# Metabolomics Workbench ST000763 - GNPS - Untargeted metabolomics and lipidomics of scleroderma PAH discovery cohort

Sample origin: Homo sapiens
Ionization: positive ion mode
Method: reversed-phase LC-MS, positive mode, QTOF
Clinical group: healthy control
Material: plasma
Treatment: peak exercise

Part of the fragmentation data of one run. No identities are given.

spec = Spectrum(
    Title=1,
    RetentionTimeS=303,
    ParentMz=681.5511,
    peak_mz=np.array([184.0760, 335.1809, 433.1536, 453.1268, 468.4745, 474.4623, 480.4596, 492.4753, 498.4851, 509.1838, 565.2357, 565.2597, 621.3062, 622.4741, 639.3072, 681.5495]),
    abundance=np.array([61, 112, 107, 59, 224, 132, 57, 82, 1344, 290, 147, 127, 1160, 2917, 65, 10000])
)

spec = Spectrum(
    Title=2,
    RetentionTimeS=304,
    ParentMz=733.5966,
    peak_mz=np.array([184.0733, 675.5416, 733.5929]),
    abundance=np.array([2681, 10000, 2118])
)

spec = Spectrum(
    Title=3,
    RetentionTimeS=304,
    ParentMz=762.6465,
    peak_mz=np.array([184.0734, 657.5195, 675.5411, 682.5591, 697.5262, 762.6406]),
    abundance=np.array([1796, 113, 10000, 169, 111, 634])
)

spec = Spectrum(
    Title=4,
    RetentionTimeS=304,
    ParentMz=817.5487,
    peak_mz=np.array([163.1121, 219.1749, 364.1908, 444.2238, 470.2295, 503.2890, 526.2870, 538.3000, 558.2532, 574.4318, 576.2689, 614.3248, 632.3305, 638.4609, 688.3938, 697.5312, 713.4871, 731.5135, 744.4579, 757.5383, 800.5186, 814.9271, 817.5457]),
    abundance=np.array([565, 919, 65, 68, 337, 403, 231, 71, 95, 73, 1824, 132, 3218, 119, 6382, 281, 405, 64, 1620, 394, 597, 92, 10000])
)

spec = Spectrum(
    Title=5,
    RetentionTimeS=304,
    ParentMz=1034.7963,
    peak_mz=np.array([514.4574, 638.4520, 697.5239, 698.5302, 1034.7894]),
    abundance=np.array([466, 1802, 10000, 687, 6367])
)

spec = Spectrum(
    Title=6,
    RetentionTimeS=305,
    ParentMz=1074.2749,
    peak_mz=np.array([86.0990, 514.4388, 514.4606, 515.4630, 638.4191, 638.4508, 639.4518, 675.5456, 697.5215, 698.4944, 698.5272, 699.5185, 699.5444, 700.5433, 776.4609, 776.4977, 777.4897, 797.5327, 1013.7313, 1043.2411, 1043.2836, 1043.7855, 1053.6515, 1074.2759]),
    abundance=np.array([166, 79, 351, 79, 113, 1418, 205, 90, 5957, 92, 854, 92, 77, 92, 65, 302, 97, 131, 240, 385, 1089, 331, 75, 10000])
)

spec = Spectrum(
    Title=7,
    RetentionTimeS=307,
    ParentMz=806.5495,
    peak_mz=np.array([184.0734, 222.0867, 341.1245, 413.2683, 414.2699, 415.2760, 416.2739, 455.3152, 537.3395, 550.3500, 606.4080, 621.4372, 650.4400, 660.4622, 661.4666, 662.4743, 689.4613, 690.4702, 706.4669, 724.5482, 760.5406, 788.5498, 806.5505]),
    abundance=np.array([1390, 88, 74, 99, 193, 183, 96, 50, 148, 152, 106, 110, 142, 122, 2288, 100, 145, 329, 157, 161, 173, 55, 10000])
)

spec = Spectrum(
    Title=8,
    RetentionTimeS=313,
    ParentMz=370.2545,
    peak_mz=np.array([67.0551, 70.0794, 77.0391, 82.0653, 86.1003, 88.1145, 95.0893, 118.9212, 135.1180, 136.9303, 147.1227, 162.9462, 180.9574, 184.0782, 222.0225, 239.1405, 262.2538, 264.2702, 269.1498, 272.1382, 294.2151, 317.3276, 328.1799, 353.3327, 353.3456, 361.2540, 361.7612, 370.2577]),
    abundance=np.array([89, 61, 63, 98, 220, 113, 94, 349, 140, 346, 88, 2349, 259, 376, 587, 149, 1282, 157, 79, 79, 83, 129, 262, 181, 909, 2185, 229, 10000])
)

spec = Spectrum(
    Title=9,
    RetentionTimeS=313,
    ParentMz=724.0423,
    peak_mz=np.array([86.0991, 146.9810, 500.4840, 501.4904, 518.4860, 519.4944, 540.4755, 541.4788, 664.4686, 665.4723, 722.2501, 724.0421]),
    abundance=np.array([119, 319, 259, 178, 248, 166, 6528, 6394, 8040, 10000, 114, 1421])
)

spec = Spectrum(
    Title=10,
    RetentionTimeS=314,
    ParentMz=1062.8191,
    peak_mz=np.array([184.0730, 518.4816, 540.4739, 664.4638, 665.4803, 700.5068, 701.5543, 702.5612, 723.5369, 724.5443, 1062.8208]),
    abundance=np.array([1243, 111, 354, 1247, 159, 144, 10000, 626, 8193, 628, 6558])
)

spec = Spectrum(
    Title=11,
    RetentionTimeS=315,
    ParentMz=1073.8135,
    peak_mz=np.array([540.4754, 664.4657, 665.4701, 723.5417, 724.5448, 1073.8157]),
    abundance=np.array([394, 1606, 157, 10000, 994, 6895])
)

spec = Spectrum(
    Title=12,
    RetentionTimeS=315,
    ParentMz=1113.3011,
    peak_mz=np.array([540.4781, 664.4694, 665.4837, 701.5507, 713.5549, 723.5423, 724.5426, 725.5366, 725.5576, 800.5430, 801.5195, 802.5048, 803.5200, 863.4849, 922.5485, 1052.7756, 1082.2964, 1082.8048, 1083.3110, 1096.6646, 1113.2981]),
    abundance=np.array([201, 754, 215, 71, 85, 6392, 1326, 133, 289, 157, 157, 403, 105, 73, 150, 267, 1775, 102, 102, 75, 10000])
)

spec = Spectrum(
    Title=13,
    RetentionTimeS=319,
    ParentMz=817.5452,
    peak_mz=np.array([163.1131, 179.1061, 217.1586, 219.1743, 260.1651, 336.1886, 346.1771, 470.2293, 526.2941, 554.3553, 564.3431, 576.2712, 611.2800, 632.3329, 660.4008, 688.3947, 723.5518, 744.4577, 758.4222, 761.4843, 772.5297, 782.5115, 800.5262, 817.5420]),
    abundance=np.array([136, 115, 328, 2744, 106, 96, 395, 100, 68, 65, 1327, 480, 62, 886, 154, 1140, 72, 599, 273, 53, 93, 678, 101, 10000])
)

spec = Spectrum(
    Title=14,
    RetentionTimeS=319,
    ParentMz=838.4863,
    peak_mz=np.array([184.0725, 185.0757, 339.2916, 431.3444, 431.3670, 576.5113, 577.5144, 578.5128, 649.5120, 723.5381, 724.5627, 734.5234, 778.4810, 778.5097, 779.4979, 779.5473, 780.5507, 800.5344, 803.5403, 820.6159, 821.5193, 838.4821]),
    abundance=np.array([858, 149, 97, 152, 130, 143, 109, 77, 147, 78, 78, 100, 230, 236, 144, 595, 7544, 82, 175, 77, 83, 10000])
)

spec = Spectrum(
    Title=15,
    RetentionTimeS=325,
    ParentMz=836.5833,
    peak_mz=np.array([165.0985, 184.0743, 355.0765, 429.3736, 446.4046, 494.4770, 494.5053, 496.3462, 512.5084, 608.2969, 653.4284, 653.5066, 711.5291, 776.4869, 776.5238, 777.5629, 778.5361, 778.5997, 818.5943, 836.5788]),
    abundance=np.array([174, 1458, 170, 595, 143, 100, 603, 101, 1307, 223, 115, 260, 301, 755, 378, 189, 10000, 554, 485, 8726])
)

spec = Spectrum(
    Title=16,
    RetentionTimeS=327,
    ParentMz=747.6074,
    peak_mz=np.array([184.0733, 671.5537, 689.5604, 747.6019]),
    abundance=np.array([3408, 113, 10000, 5659])
)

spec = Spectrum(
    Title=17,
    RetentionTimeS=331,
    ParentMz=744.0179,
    peak_mz=np.array([124.9996, 184.0731, 185.0777, 443.2630, 450.2910, 460.2172, 470.7899, 502.3327, 547.4405, 547.4689, 560.4935, 561.5118, 569.4528, 603.9019, 640.3159, 652.4408, 668.4326, 684.4752, 685.4792, 688.4031, 711.5183, 711.5516, 733.5753, 734.5657, 734.5925, 735.5546, 736.5583, 738.5437]),
    abundance=np.array([570, 10000, 1607, 452, 1623, 461, 466, 2286, 628, 2512, 2733, 509, 1121, 1056, 543, 1200, 694, 6429, 633, 846, 716, 860, 2182, 728, 728, 1966, 4153, 1021])
)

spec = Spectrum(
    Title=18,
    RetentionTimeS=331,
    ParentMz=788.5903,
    peak_mz=np.array([184.0736, 599.5048, 730.5390, 788.5917]),
    abundance=np.array([1235, 222, 10000, 2754])
)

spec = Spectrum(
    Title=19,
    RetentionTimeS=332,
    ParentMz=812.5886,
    peak_mz=np.array([184.0738, 569.4642, 625.5189, 626.5236, 627.5225, 693.4433, 752.5132, 754.5357, 794.5967]),
    abundance=np.array([1310, 151, 118, 118, 645, 238, 1257, 10000, 384])
)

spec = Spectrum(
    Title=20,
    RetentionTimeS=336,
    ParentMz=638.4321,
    peak_mz=np.array([88.1132, 215.1467, 223.0506, 271.2113, 279.1103, 335.1765, 453.0967, 453.1211, 509.1830, 565.2508, 621.3085, 636.4321, 638.4321]),
    abundance=np.array([2179, 62, 155, 131, 241, 280, 73, 315, 1237, 1111, 6055, 62, 10000])
)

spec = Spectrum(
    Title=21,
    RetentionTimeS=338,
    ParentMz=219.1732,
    peak_mz=np.array([55.0582, 79.0541, 91.0554, 98.9765, 105.0718, 107.0914, 115.0532, 117.0697, 119.0874, 121.1014, 128.0629, 129.0683, 130.0800, 131.0880, 133.1031, 147.0828, 147.1149, 155.0851, 158.9991, 159.0340, 161.0981, 161.1343, 173.0945, 175.1508, 187.1080, 188.1265, 203.1437, 219.1748]),
    abundance=np.array([85, 111, 147, 1158, 177, 86, 100, 124, 316, 324, 129, 90, 85, 104, 337, 169, 129, 107, 205, 350, 136, 242, 197, 104, 197, 108, 2654, 10000])
)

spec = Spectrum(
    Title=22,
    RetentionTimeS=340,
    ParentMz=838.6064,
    peak_mz=np.array([184.0741, 780.5538, 838.6075]),
    abundance=np.array([1050, 10000, 2502])
)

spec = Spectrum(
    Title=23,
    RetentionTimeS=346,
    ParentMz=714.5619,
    peak_mz=np.array([184.0731, 542.4877, 543.4978, 573.4858, 666.4802, 667.4812, 703.5754, 704.5776, 714.5599]),
    abundance=np.array([2810, 1438, 208, 392, 3245, 299, 10000, 1024, 1742])
)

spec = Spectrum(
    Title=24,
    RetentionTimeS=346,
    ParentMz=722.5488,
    peak_mz=np.array([184.0735, 264.2636, 280.2631, 462.7997, 502.4983, 503.4886, 503.5179, 520.5101, 521.5219, 638.4241, 652.4260, 682.4416, 693.0039, 693.5002, 693.5193, 720.2573, 722.5494]),
    abundance=np.array([260, 73, 116, 219, 561, 55, 51, 667, 52, 111, 54, 271, 413, 74, 88, 95, 10000])
)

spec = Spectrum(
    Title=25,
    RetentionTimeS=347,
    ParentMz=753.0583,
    peak_mz=np.array([86.0981, 146.9853, 184.0736, 185.0763, 186.0788, 542.4854, 542.5079, 619.4472, 619.4705, 666.4749, 666.4933, 667.4943, 703.5790, 704.5679, 704.5992, 705.6014, 706.5323, 706.5790, 707.5395, 725.5557, 726.5583, 726.5869, 727.5834, 736.4524, 743.4541, 743.4859, 744.5400, 753.0634]),
    abundance=np.array([246, 488, 7227, 468, 281, 1018, 275, 513, 1663, 1420, 1191, 761, 7725, 2959, 1069, 991, 3721, 1383, 1110, 10000, 1298, 265, 397, 160, 1165, 911, 509, 674])
)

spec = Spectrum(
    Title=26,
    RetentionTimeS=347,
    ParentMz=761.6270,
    peak_mz=np.array([184.0739, 685.5665, 703.5756, 761.6238]),
    abundance=np.array([2328, 115, 10000, 1876])
)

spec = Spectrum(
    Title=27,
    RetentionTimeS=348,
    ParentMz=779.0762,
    peak_mz=np.array([86.1033, 146.9831, 184.0730, 185.0734, 186.0765, 574.4921, 578.5215, 595.4751, 596.4636, 596.4846, 670.4810, 703.5562, 704.5924, 719.4429, 719.4628, 719.4865, 720.4681, 725.5454, 729.5187, 756.5547, 757.5572, 758.5517, 758.5773, 758.5995, 775.5748, 777.0504]),
    abundance=np.array([312, 1115, 10000, 653, 545, 230, 231, 1054, 1953, 1817, 497, 467, 679, 558, 1502, 729, 4508, 775, 432, 5829, 8144, 1763, 1322, 441, 534, 401])
)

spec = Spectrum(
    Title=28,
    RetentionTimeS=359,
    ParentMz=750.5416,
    peak_mz=np.array([184.0721, 565.5071, 750.5366]),
    abundance=np.array([996, 1030, 10000])
)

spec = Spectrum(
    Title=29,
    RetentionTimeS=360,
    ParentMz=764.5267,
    peak_mz=np.array([184.0733, 337.2722, 339.2903, 623.5019, 706.5933]),
    abundance=np.array([9801, 513, 420, 10000, 705])
)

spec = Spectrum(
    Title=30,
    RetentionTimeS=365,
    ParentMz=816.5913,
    peak_mz=np.array([184.0729, 627.5343, 757.4695, 758.5681, 782.5683, 783.5712, 804.5565, 807.5712, 808.5805, 816.5891]),
    abundance=np.array([2094, 151, 106, 10000, 1129, 950, 216, 150, 158, 7197])
)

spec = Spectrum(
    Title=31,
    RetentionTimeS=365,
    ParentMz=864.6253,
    peak_mz=np.array([184.0726, 522.5212, 526.3266, 540.5332, 604.5362, 679.5607, 702.5970, 804.5306, 806.5634, 846.6134, 864.6294]),
    abundance=np.array([941, 1915, 156, 4478, 112, 138, 229, 127, 10000, 121, 6548])
)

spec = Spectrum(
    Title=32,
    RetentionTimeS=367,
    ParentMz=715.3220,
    peak_mz=np.array([184.0764, 573.4979, 574.4958, 600.4968]),
    abundance=np.array([2507, 804, 10000, 275])
)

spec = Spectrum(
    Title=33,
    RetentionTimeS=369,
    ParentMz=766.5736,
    peak_mz=np.array([184.0735, 623.5024, 624.5079, 625.5101, 758.5679, 766.5699]),
    abundance=np.array([2771, 153, 208, 1793, 8599, 10000])
)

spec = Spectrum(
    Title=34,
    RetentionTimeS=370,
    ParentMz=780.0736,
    peak_mz=np.array([146.9813, 184.0735, 185.0767, 186.0789, 575.4994, 597.4838, 721.4750, 758.5672, 759.5703, 760.5731]),
    abundance=np.array([180, 4135, 545, 120, 431, 1595, 2174, 5867, 10000, 4899])
)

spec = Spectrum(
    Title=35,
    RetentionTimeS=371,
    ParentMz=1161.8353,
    peak_mz=np.array([184.0736, 185.0782, 597.4806, 621.4930, 721.4869, 722.4837, 745.4754, 746.4752, 758.5677, 758.6240, 759.5738, 760.5801, 761.5942, 780.5446, 781.5544, 782.5654, 783.5703, 784.5827, 804.5425, 805.5543, 806.5602, 807.5849, 808.5844, 1161.8456]),
    abundance=np.array([1726, 169, 223, 215, 143, 201, 113, 127, 10000, 178, 3223, 1006, 215, 1788, 2341, 8496, 5498, 1017, 1134, 1436, 1394, 184, 2546, 2822])
)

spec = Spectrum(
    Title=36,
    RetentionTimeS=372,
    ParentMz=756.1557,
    peak_mz=np.array([125.0007, 184.0734, 185.0774, 186.0792, 738.5933, 753.5743]),
    abundance=np.array([325, 10000, 971, 334, 261, 256])
)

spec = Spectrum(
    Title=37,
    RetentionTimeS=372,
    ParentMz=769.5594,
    peak_mz=np.array([146.9816, 184.0736, 185.0766, 502.3318, 575.5040, 597.4850, 721.4766, 722.4787, 758.5678, 759.5689, 760.5795, 761.5782, 762.5781]),
    abundance=np.array([120, 2666, 188, 115, 280, 1050, 1462, 153, 10000, 1180, 368, 316, 185])
)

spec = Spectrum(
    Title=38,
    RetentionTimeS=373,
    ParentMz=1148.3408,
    peak_mz=np.array([184.0740, 597.4836, 721.4777, 746.5551, 758.5672, 759.5345, 759.5710, 772.5722, 778.1063, 780.5460, 781.5552, 808.5839, 1148.3372]),
    abundance=np.array([635, 387, 739, 103, 6558, 160, 536, 213, 137, 10000, 661, 515, 2754])
)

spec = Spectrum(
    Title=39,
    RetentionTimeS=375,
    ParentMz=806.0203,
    peak_mz=np.array([184.0739, 185.0769, 186.0780, 601.5208, 623.5005, 747.4933, 781.5477, 784.5857, 785.5867, 786.5887]),
    abundance=np.array([4927, 564, 106, 217, 770, 945, 106, 6367, 10000, 4875])
)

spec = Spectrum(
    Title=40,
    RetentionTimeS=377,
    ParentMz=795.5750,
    peak_mz=np.array([146.9821, 184.0742, 502.3265, 601.5197, 623.5003, 626.5175, 747.4930, 748.4967, 784.5848, 785.5865, 786.5909, 787.6000, 788.5976, 790.5884, 795.5789]),
    abundance=np.array([112, 1790, 103, 237, 1044, 101, 1353, 124, 10000, 955, 359, 267, 164, 109, 3740])
)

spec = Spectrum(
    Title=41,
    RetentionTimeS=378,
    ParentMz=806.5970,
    peak_mz=np.array([146.9827, 184.0743, 601.5197, 623.5017, 747.4940, 785.5920, 786.5922, 803.9882]),
    abundance=np.array([794, 4211, 1696, 7504, 10000, 628, 596, 497])
)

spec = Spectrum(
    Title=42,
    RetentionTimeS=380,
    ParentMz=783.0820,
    peak_mz=np.array([125.0004, 184.0737, 185.0755, 758.5704, 759.5742, 780.5469, 781.5539]),
    abundance=np.array([266, 10000, 907, 335, 239, 243, 400])
)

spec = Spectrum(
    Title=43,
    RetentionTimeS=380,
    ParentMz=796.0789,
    peak_mz=np.array([125.0001, 146.9816, 184.0736, 185.0751, 528.3449, 601.5140, 602.5215, 623.5014, 624.5036, 747.4950, 748.4996, 784.5832, 785.5853, 786.5903, 790.5713, 794.0508, 796.0765]),
    abundance=np.array([184, 103, 10000, 146, 145, 214, 120, 789, 491, 761, 647, 5483, 5859, 319, 444, 191, 1414])
)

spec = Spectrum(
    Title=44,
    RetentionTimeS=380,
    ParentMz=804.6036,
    peak_mz=np.array([184.0739, 478.3348, 479.3346, 503.3241, 528.3394, 529.3437, 529.3606, 576.5056, 599.4951, 601.5121, 602.5084, 621.4913, 649.5124, 676.4323, 716.5066, 717.5336, 745.4766, 745.5035, 746.5346, 746.5679, 782.5718, 783.5568, 783.5857, 784.5839, 785.5839, 796.5945, 802.0447]),
    abundance=np.array([4785, 944, 326, 290, 923, 778, 372, 659, 237, 495, 428, 2461, 659, 393, 389, 584, 1652, 822, 435, 2346, 701, 940, 339, 10000, 1193, 274, 412])
)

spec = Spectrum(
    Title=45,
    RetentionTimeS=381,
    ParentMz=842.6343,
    peak_mz=np.array([184.0737, 784.5846, 842.6355]),
    abundance=np.array([1144, 10000, 2612])
)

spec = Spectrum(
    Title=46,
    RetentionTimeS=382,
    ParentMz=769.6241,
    peak_mz=np.array([184.0732, 579.5341, 580.5381, 628.5281, 752.5524]),
    abundance=np.array([740, 1085, 10000, 414, 869])
)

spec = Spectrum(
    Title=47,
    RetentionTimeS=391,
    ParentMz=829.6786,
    peak_mz=np.array([184.0726, 185.0766, 601.5212, 742.5667, 746.5721, 768.5839, 769.5841, 770.5223, 770.5994, 771.5962, 790.5768, 811.6682, 812.6190, 829.6728]),
    abundance=np.array([2644, 171, 347, 7700, 177, 107, 188, 102, 548, 2952, 170, 114, 88, 10000])
)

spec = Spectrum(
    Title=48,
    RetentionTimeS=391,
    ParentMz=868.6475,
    peak_mz=np.array([184.0723, 768.5864, 769.5924, 785.5848, 810.5984, 868.6482]),
    abundance=np.array([1094, 964, 167, 259, 10000, 3064])
)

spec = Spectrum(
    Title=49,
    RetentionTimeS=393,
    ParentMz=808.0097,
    peak_mz=np.array([146.9817, 184.0736, 185.0776, 186.0822, 496.3456, 577.5210, 599.5104, 624.5020, 650.5621, 723.4819, 724.4801, 748.4761, 748.5151, 760.5793, 760.6210, 762.5686, 762.6056, 763.5920, 774.4917, 774.5231, 782.5693, 783.5714, 785.5791, 786.5645, 786.6021, 787.5988, 806.0079, 808.0098]),
    abundance=np.array([231, 10000, 419, 618, 303, 457, 333, 1901, 139, 292, 366, 1251, 149, 4883, 225, 225, 150, 150, 227, 227, 3001, 2687, 228, 229, 152, 305, 231, 154])
)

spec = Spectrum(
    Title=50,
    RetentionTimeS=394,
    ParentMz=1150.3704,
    peak_mz=np.array([184.0715, 599.4932, 720.5324, 744.5873, 745.5908, 746.5503, 746.5661, 746.5922, 746.6344, 757.6232, 758.6141, 760.5840, 761.5886, 762.5741, 762.6032, 763.5801, 768.5904, 779.6050, 780.5638, 780.5952, 780.6268, 782.5654, 782.5921, 783.5403, 783.5631, 783.5958, 794.5867, 1150.3616]),
    abundance=np.array([1591, 203, 102, 7778, 6260, 363, 318, 1355, 143, 1515, 1066, 10000, 6514, 878, 1199, 315, 211, 1616, 451, 411, 172, 850, 285, 193, 213, 159, 134, 1296])
)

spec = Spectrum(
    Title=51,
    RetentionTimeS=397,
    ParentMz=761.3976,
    peak_mz=np.array([86.0982, 125.0004, 184.0729, 184.8561, 184.9618, 185.0751, 496.3383, 497.3422, 578.5205, 759.1584]),
    abundance=np.array([440, 948, 10000, 246, 538, 3648, 315, 409, 240, 1664])
)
